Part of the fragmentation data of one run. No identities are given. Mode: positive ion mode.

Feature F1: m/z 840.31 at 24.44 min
583.370 100; 584.344 25; 313.279 23; 539.284 21; 579.557 19; 341.374 19; 577.557 18; 567.354 17; 339.319 14; 565.365 9

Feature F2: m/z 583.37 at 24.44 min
329.068 100; 271.081 71; 301.338 22; 289.067 19; 327.049 16; 286.985 15; 198.897 9; 330.105 8; 228.937 8; 289.954 5

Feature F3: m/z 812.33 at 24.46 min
313.255 100; 551.516 97; 539.276 93; 465.211 9; 569.142 5; 777.421 5

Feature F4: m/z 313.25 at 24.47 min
257.307 100; 108.996 43; 95.005 41; 123.080 18; 239.092 17; 97.003 17; 137.088 12; 110.933 9; 124.970 8; 151.190 7

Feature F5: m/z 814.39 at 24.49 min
313.299 100; 539.313 79; 551.514 65; 552.565 42; 540.281 32; 314.333 27; 569.063 10; 541.324 7; 465.282 7; 553.609 6

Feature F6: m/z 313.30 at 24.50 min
257.233 100; 94.974 43; 109.022 41; 123.017 35; 258.152 29; 239.190 22; 96.959 22; 137.042 15; 165.061 9; 103.056 9

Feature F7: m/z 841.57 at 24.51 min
584.333 100; 585.309 74; 583.354 58; 586.350 19

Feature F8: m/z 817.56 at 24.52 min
591.538 100; 592.552 29; 579.241 26; 353.248 5; 580.382 5

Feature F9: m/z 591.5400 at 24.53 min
335.300 100; 313.349 82; 279.197 11; 336.414 8; 314.171 5

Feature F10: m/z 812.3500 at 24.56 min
313.294 100; 551.479 96; 539.317 93; 465.223 10; 777.574 6; 568.959 5

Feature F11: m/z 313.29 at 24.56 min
257.263 100; 95.010 38; 109.012 37; 239.268 36; 123.076 33; 137.119 21; 97.015 17; 111.062 15; 103.092 11; 139.097 9

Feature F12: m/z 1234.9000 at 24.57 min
1215.702 100; 817.560 59; 1157.398 52; 1031.516 51; 838.075 50; 904.821 44; 1093.488 42; 1197.473 38; 1191.283 37; 818.632 34

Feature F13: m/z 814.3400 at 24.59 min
313.290 100; 539.313 77; 551.503 68; 552.536 44; 540.289 35; 314.332 27; 553.614 8; 569.025 8; 541.369 8; 465.261 8

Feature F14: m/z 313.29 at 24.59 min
108.953 100; 94.998 95; 123.042 65; 239.155 49; 97.022 38; 136.977 36; 258.195 32; 151.004 19; 221.007 19; 124.981 15

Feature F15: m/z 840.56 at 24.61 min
583.326 100; 584.308 77; 585.319 46

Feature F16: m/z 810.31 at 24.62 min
539.318 100; 549.514 76; 313.286 73; 311.327 45; 537.255 35; 555.288 19; 583.248 15; 567.399 10; 793.352 9; 775.422 7

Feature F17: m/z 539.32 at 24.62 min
313.337 100; 257.274 12; 521.117 12; 190.885 7; 239.100 4; 209.081 4; 265.253 4

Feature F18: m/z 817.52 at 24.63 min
591.529 100; 579.297 27; 592.585 22; 353.277 6; 590.513 5

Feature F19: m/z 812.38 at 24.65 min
313.289 100; 551.483 98; 539.278 87; 465.208 10; 569.005 7; 777.447 7; 311.253 4; 540.273 4

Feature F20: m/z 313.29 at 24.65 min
257.188 100; 109.010 39; 123.017 34; 94.987 32; 239.026 26; 137.101 18; 96.924 15; 125.074 12; 151.035 10; 221.111 8

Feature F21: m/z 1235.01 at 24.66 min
1205.508 100; 817.914 73; 814.420 60; 1199.163 57; 815.634 48; 1216.627 45; 889.875 37; 839.695 35; 1069.809 35; 1201.550 34

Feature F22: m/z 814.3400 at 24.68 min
313.311 100; 539.310 77; 551.499 69; 552.506 34; 540.296 26; 314.290 23; 568.726 8; 541.297 8; 465.230 7; 777.417 5

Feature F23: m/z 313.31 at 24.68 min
257.238 100; 95.005 43; 109.033 38; 239.171 30; 123.084 30; 97.045 14; 137.102 14; 139.087 8; 151.072 8; 111.083 8

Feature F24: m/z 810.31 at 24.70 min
539.392 100; 313.301 94; 549.501 78; 311.319 59; 537.396 44; 793.473 15; 567.472 13; 465.273 7; 775.509 7; 555.114 6

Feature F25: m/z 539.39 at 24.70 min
257.321 100; 313.327 94; 239.187 29; 265.009 21; 355.067 10; 190.927 10; 297.337 4

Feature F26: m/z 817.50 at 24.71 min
591.568 100; 579.329 24; 592.625 21; 590.744 15; 353.340 8; 580.280 4

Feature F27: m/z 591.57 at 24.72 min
335.241 100; 313.373 73; 279.234 6

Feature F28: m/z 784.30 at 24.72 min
523.481 100; 313.357 66; 511.268 56; 285.228 44; 539.266 31; 749.553 8; 437.210 5

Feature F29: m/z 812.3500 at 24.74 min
313.283 100; 539.243 90; 551.439 86; 540.319 9; 568.870 7; 311.323 7; 549.511 6; 465.232 6; 537.300 6; 314.244 5

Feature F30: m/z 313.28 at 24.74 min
257.225 100; 109.037 46; 95.022 41; 123.057 25; 239.154 18; 137.096 15; 96.985 12; 165.021 9; 110.952 7; 102.944 7

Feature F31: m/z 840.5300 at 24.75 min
583.319 100; 584.353 53; 585.328 17

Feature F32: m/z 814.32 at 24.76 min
313.264 100; 539.319 81; 551.498 74; 552.508 34; 540.300 28; 314.324 24; 568.987 12; 541.323 10; 465.251 8; 553.573 6

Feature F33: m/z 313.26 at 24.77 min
257.170 100; 109.046 48; 94.942 48; 123.048 28; 239.105 25; 258.298 18; 97.067 16; 137.129 12; 124.988 7; 151.157 7

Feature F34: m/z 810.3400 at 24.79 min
539.258 100; 313.260 73; 549.546 60; 311.313 40; 537.246 36; 567.345 13; 793.367 9; 775.617 7; 465.335 6

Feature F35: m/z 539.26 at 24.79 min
313.354 100; 239.184 32; 190.959 11; 355.365 10; 265.012 9

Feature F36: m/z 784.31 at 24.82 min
523.510 100; 511.300 65; 313.305 60; 285.230 46; 539.270 40; 540.987 11; 437.258 8; 749.399 8

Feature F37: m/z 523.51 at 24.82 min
211.116 100; 239.233 65; 193.201 14; 221.161 11; 151.079 8; 285.256 6; 164.891 4; 295.158 4

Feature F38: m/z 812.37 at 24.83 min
539.264 100; 313.306 94; 551.531 65; 540.307 17; 311.293 16; 550.589 14; 549.526 14; 314.306 10; 537.271 9; 465.198 7

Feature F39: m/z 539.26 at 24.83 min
313.222 100; 257.264 52; 239.112 48; 190.959 14; 265.150 11; 314.316 11; 355.362 9; 240.215 6; 258.228 5; 521.401 4

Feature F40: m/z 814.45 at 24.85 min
313.274 100; 539.232 78; 551.528 68; 552.550 39; 540.289 38; 314.292 29; 541.329 14; 569.256 8; 777.448 6; 465.227 6

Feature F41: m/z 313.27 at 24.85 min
257.204 100; 108.954 56; 95.031 41; 123.050 26; 258.244 25; 239.249 23; 151.085 19; 137.136 19; 97.017 16; 111.025 11

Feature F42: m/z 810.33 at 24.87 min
539.277 100; 313.271 69; 549.448 66; 311.239 43; 537.299 37; 567.414 11; 793.318 10; 775.417 8; 465.250 6

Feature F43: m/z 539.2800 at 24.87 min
313.337 100; 257.198 37; 239.224 33; 265.106 9; 191.040 8; 355.355 7; 521.294 5

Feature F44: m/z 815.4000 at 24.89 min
589.546 100; 577.228 16; 590.545 15; 559.374 6; 579.483 6; 578.566 5

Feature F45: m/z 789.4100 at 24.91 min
563.542 100; 564.499 30; 579.335 16; 551.310 13

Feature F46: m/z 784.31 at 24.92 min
523.502 100; 511.304 60; 313.332 59; 285.258 39; 539.280 35; 541.008 7; 437.266 7; 749.537 7

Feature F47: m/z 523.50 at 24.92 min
211.171 100; 239.140 82; 165.081 12; 221.149 9; 257.134 9; 162.907 8; 151.105 5; 193.031 4

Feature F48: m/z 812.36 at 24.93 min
539.297 100; 313.299 99; 551.496 58; 311.309 29; 540.306 27; 549.466 25; 550.485 20; 537.329 18; 314.348 17; 538.533 15

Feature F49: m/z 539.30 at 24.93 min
313.202 100; 239.088 42; 257.259 37; 190.962 12; 314.301 12; 240.198 6; 265.039 6; 355.275 6

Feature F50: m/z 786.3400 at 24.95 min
523.543 100; 313.284 95; 524.489 90; 511.273 85; 285.246 71; 512.284 48; 539.280 46; 314.286 37; 540.320 35; 286.334 26

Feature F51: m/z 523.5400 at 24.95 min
211.149 100; 239.190 47; 212.222 25; 240.265 19; 269.267 12; 221.228 10; 193.210 8; 230.278 5; 285.327 5

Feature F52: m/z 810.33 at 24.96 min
539.271 100; 313.243 65; 549.469 61; 311.259 40; 537.337 32; 567.429 10; 775.422 8; 793.474 7; 465.241 6; 555.270 5

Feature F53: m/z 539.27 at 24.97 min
313.325 100; 257.274 39; 239.181 28; 190.913 13; 264.970 11; 355.251 9

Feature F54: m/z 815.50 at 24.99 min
589.441 100; 579.354 16; 590.499 13; 577.286 12; 558.264 10; 559.105 8; 587.534 6; 351.363 6; 557.253 5; 556.324 4

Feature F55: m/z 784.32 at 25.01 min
523.518 100; 313.238 63; 511.349 60; 285.301 45; 539.247 41; 541.118 8; 437.212 7; 749.492 6

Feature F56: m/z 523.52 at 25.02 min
211.066 100; 239.094 91; 221.225 12; 165.087 12; 193.186 9; 151.168 8; 267.243 8

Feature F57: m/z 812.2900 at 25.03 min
539.306 100; 313.225 92; 549.473 41; 311.302 38; 551.529 28; 537.312 28; 540.311 21; 550.527 16; 314.257 16; 538.512 12

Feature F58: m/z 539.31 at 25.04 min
313.361 100; 257.255 47; 239.070 45; 265.094 16; 190.956 14; 314.366 12; 355.254 6; 240.292 4

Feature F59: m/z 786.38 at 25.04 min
524.518 100; 313.310 72; 523.525 61; 285.226 55; 511.260 55; 512.278 53; 314.314 39; 539.298 33; 540.327 31; 286.236 24

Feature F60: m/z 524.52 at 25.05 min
210.970 100; 239.113 67; 212.118 25; 240.055 22; 222.252 17; 221.085 14; 229.229 9; 150.932 8; 193.007 8; 285.067 7

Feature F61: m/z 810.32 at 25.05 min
539.332 100; 313.226 89; 549.584 55; 311.258 45; 537.257 32; 548.566 9; 567.480 9; 555.266 9; 547.459 8; 793.523 7

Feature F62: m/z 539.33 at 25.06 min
313.351 100; 239.234 28; 355.379 12; 190.948 10; 265.035 9; 521.232 7

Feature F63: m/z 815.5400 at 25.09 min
589.523 100; 577.314 20; 590.563 16; 588.817 15; 579.351 12; 558.349 8; 587.475 6; 559.129 5; 557.229 4; 556.094 4

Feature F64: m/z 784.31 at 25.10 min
523.477 100; 511.262 63; 313.246 59; 285.248 44; 539.275 40; 749.501 7; 540.703 7; 437.301 6; 541.331 4

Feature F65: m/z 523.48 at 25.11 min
211.154 100; 239.134 98; 221.112 15; 193.181 14; 295.080 8; 165.193 6; 151.088 5

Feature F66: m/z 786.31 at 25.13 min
523.498 100; 313.296 99; 524.524 97; 511.315 84; 285.233 68; 512.305 53; 539.311 51; 314.298 38; 540.346 36; 286.253 27

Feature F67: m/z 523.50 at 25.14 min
239.208 100; 211.124 86; 212.177 24; 193.145 16; 240.293 9; 151.080 4

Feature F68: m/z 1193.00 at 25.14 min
1065.193 100; 1174.689 80; 972.889 55; 1078.364 48; 555.437 48; 789.401 46; 784.435 38; 532.946 34; 912.758 32; 1132.611 28

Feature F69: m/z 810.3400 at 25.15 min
539.292 100; 313.277 86; 549.490 41; 311.277 33; 537.309 31; 547.472 17; 540.289 13; 548.480 12; 535.249 12; 309.241 11

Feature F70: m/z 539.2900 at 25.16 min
313.196 100; 257.199 45; 239.038 41; 190.902 19; 314.292 10; 355.203 7; 265.052 6

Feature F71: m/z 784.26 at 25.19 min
523.499 100; 511.274 62; 313.222 53; 285.242 46; 539.235 41; 749.571 7; 437.308 7; 541.140 7; 311.377 4

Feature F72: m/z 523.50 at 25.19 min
211.138 100; 239.217 86; 165.211 18; 269.159 13; 151.000 12; 221.207 7; 193.249 6; 237.015 6; 238.060 5

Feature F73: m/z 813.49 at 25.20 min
556.301 100; 555.216 87; 557.276 83; 587.514 69; 584.393 68; 585.360 54; 583.386 30; 558.276 22; 588.653 21; 577.314 9

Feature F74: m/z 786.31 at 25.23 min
523.541 100; 313.263 80; 511.283 73; 285.279 60; 524.530 53; 539.290 46; 512.313 32; 314.259 24; 540.328 24; 541.142 18

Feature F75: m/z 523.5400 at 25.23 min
211.114 100; 239.073 46; 240.002 13; 212.079 7; 151.031 6; 257.279 5; 193.231 5; 222.268 5; 269.299 4

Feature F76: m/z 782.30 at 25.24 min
511.283 100; 285.331 67; 521.538 55; 311.334 50; 537.369 46; 539.533 16; 765.342 10; 747.426 8; 329.122 5; 463.372 4

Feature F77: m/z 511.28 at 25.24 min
285.272 100; 211.110 50; 229.073 33; 327.298 11; 191.055 11; 265.052 9; 193.163 8; 493.353 6; 437.300 5

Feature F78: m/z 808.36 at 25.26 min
313.253 100; 539.236 96; 547.604 81; 309.299 33; 581.379 32; 555.301 32; 535.177 28; 537.259 24; 546.861 20; 311.294 19

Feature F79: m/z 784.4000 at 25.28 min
523.453 100; 511.306 66; 313.261 55; 285.225 46; 539.217 41; 512.278 8; 541.174 8; 437.203 7; 749.579 6; 311.257 5

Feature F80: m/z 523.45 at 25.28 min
211.182 100; 239.159 77; 221.168 14; 165.157 11; 151.108 9; 285.323 9; 193.189 8

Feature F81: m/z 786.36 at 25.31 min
523.501 100; 313.302 90; 511.296 75; 524.501 73; 285.283 65; 539.280 46; 512.280 43; 540.356 33; 314.311 31; 286.269 22

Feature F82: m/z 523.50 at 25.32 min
211.018 100; 239.108 40; 240.145 35; 212.187 21; 221.120 14; 193.075 6; 151.108 6; 165.160 5; 229.272 5

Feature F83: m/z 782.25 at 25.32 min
511.359 100; 285.303 62; 521.561 58; 311.298 45; 537.260 31; 539.446 12; 765.408 7; 747.391 7; 437.212 6

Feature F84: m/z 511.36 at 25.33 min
285.196 100; 211.153 50; 229.270 31; 190.945 15; 265.113 14; 327.213 13

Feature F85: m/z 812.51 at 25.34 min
555.283 100; 583.330 59; 556.289 57; 584.299 36; 557.210 25; 587.597 25; 585.330 12; 329.070 4

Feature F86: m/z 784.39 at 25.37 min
523.509 100; 511.252 77; 313.288 60; 285.313 60; 539.307 42; 512.259 18; 522.613 17; 311.229 10; 286.290 10; 540.974 9

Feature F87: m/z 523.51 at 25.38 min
211.114 100; 239.209 45; 286.217 21; 285.307 15; 237.256 12; 150.831 9; 192.937 8; 270.127 5; 220.070 5; 295.275 4

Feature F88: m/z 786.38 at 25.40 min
524.512 100; 313.296 68; 523.561 64; 512.323 55; 285.232 53; 511.257 53; 540.293 46; 314.304 40; 539.239 31; 286.256 29

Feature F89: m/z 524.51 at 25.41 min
211.054 100; 239.079 78; 212.082 29; 240.177 20; 152.147 12; 241.130 11; 213.099 7; 269.971 6; 151.051 5

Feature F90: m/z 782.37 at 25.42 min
511.266 100; 285.189 63; 521.426 62; 311.334 46; 537.294 35; 539.448 12; 765.306 10; 747.543 8; 437.307 5

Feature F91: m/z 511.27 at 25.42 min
285.226 100; 229.233 41; 211.106 35; 265.126 16; 191.019 9; 327.319 8

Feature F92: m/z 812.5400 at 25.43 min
555.268 100; 556.342 56; 583.361 53; 584.330 44; 557.304 24; 587.497 12; 585.454 9; 582.432 5

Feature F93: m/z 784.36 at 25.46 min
511.311 100; 523.490 96; 285.254 77; 313.298 60; 539.303 41; 512.314 41; 311.243 29; 522.501 25; 286.327 19; 312.304 17

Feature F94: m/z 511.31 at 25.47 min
285.228 100; 211.059 48; 229.184 31; 286.302 26; 265.111 18; 327.329 11; 190.998 10; 212.241 9; 230.193 8; 209.172 6

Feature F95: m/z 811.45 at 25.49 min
555.244 100; 583.318 45; 556.273 42; 582.284 19; 584.271 14; 557.333 10; 581.342 8

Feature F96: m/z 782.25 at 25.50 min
511.259 100; 285.217 64; 521.420 59; 311.348 43; 537.242 32; 539.334 14; 765.402 10; 747.472 8; 437.171 4

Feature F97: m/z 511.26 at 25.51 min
285.239 100; 211.120 41; 229.247 40; 265.126 18; 327.327 15; 191.029 8; 209.037 5

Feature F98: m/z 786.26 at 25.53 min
523.445 100; 313.322 82; 511.290 72; 285.281 63; 524.504 52; 539.213 50; 512.300 33; 540.304 22; 314.328 21; 286.286 20

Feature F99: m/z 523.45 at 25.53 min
239.209 100; 211.133 88; 212.053 20; 238.215 12; 221.124 11; 286.305 9; 193.007 8; 237.066 7; 240.162 7; 285.238 5

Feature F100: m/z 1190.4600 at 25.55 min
1156.720 100; 865.303 46; 1173.301 32; 1181.176 29; 782.463 27; 1116.641 25; 1102.284 24; 345.330 22; 832.843 22; 1171.363 21

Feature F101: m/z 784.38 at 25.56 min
523.479 100; 511.261 89; 285.264 73; 313.292 60; 539.333 47; 512.269 45; 522.466 31; 311.251 23; 286.267 21; 312.359 20

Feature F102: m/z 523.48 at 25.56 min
211.100 100; 286.242 73; 239.206 71; 193.195 26; 149.010 14; 219.190 10; 287.250 10; 236.208 10; 285.138 9; 150.090 9

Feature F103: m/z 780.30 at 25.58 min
285.281 100; 511.283 92; 519.531 64; 309.271 32; 535.353 25; 745.524 17; 437.320 6; 327.121 4; 303.300 4

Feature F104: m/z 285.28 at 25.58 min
229.175 100; 95.006 79; 108.951 72; 211.110 71; 123.051 32; 111.061 26; 137.158 21; 80.948 14; 143.052 9; 131.031 6

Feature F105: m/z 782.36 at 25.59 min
511.270 100; 285.250 68; 521.557 59; 311.336 41; 537.228 32; 539.369 14; 765.450 10; 747.482 7; 512.273 7; 520.718 6

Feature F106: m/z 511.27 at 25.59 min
285.198 100; 211.074 45; 229.254 37; 327.254 15; 191.039 9; 265.106 8; 493.504 4

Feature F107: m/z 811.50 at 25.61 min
555.227 100; 556.288 62; 583.311 60; 584.359 22; 582.284 17; 557.234 16; 581.396 13; 329.066 6

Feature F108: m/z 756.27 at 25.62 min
495.456 100; 511.221 94; 285.296 75; 513.032 11; 437.253 8; 721.542 6; 483.289 6; 313.329 5

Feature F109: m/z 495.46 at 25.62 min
211.113 100; 193.140 20; 137.110 18

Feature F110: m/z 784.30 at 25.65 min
511.312 100; 285.252 76; 523.486 65; 313.299 38; 512.328 38; 539.311 35; 311.228 33; 521.450 27; 522.484 22; 286.294 19

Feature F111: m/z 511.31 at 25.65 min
285.223 100; 211.078 49; 229.178 46; 286.264 16; 191.041 13; 264.955 12; 327.270 11; 230.167 8; 493.315 6; 212.147 6

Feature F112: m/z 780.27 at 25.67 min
511.292 100; 285.215 91; 519.508 66; 535.366 29; 309.235 28; 745.566 15; 537.320 7; 437.208 7

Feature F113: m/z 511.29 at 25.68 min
285.200 100; 211.069 48; 229.221 40; 265.028 13; 327.304 12; 190.929 11; 475.243 6

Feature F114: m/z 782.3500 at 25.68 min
511.291 100; 285.201 72; 521.564 49; 311.304 39; 537.313 29; 512.288 18; 520.514 13; 539.383 12; 286.311 11; 765.366 9

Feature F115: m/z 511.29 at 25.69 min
285.234 100; 229.245 44; 211.120 40; 190.892 18; 265.116 16; 327.283 13; 286.299 13; 230.107 6; 212.203 5; 208.935 4

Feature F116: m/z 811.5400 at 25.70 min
555.282 100; 583.380 53; 556.257 50; 582.345 25; 584.336 17; 557.263 14; 581.300 7; 328.949 6; 558.355 6

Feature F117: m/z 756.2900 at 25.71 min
495.452 100; 511.267 99; 285.211 86; 512.973 14; 437.306 8; 721.336 6; 483.242 6; 313.315 5

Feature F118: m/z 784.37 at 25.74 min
511.308 100; 523.501 97; 285.265 82; 512.283 44; 539.335 41; 522.502 29; 311.301 23; 286.264 22; 312.353 20; 513.297 17

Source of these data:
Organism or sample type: Prochlorococcus marinus
Acquired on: LTQ XL
Preparation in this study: Total lipid extract of culture; LTQ XL mass spectrometry, positive ion mode.
Extract: total lipid extract
Method: LTQ XL, positive mode
Material: culture cells
Strain: MIT 9215
Project: Prochlorococcus marinus str. MIT 9215 TLE positive mode
MassIVE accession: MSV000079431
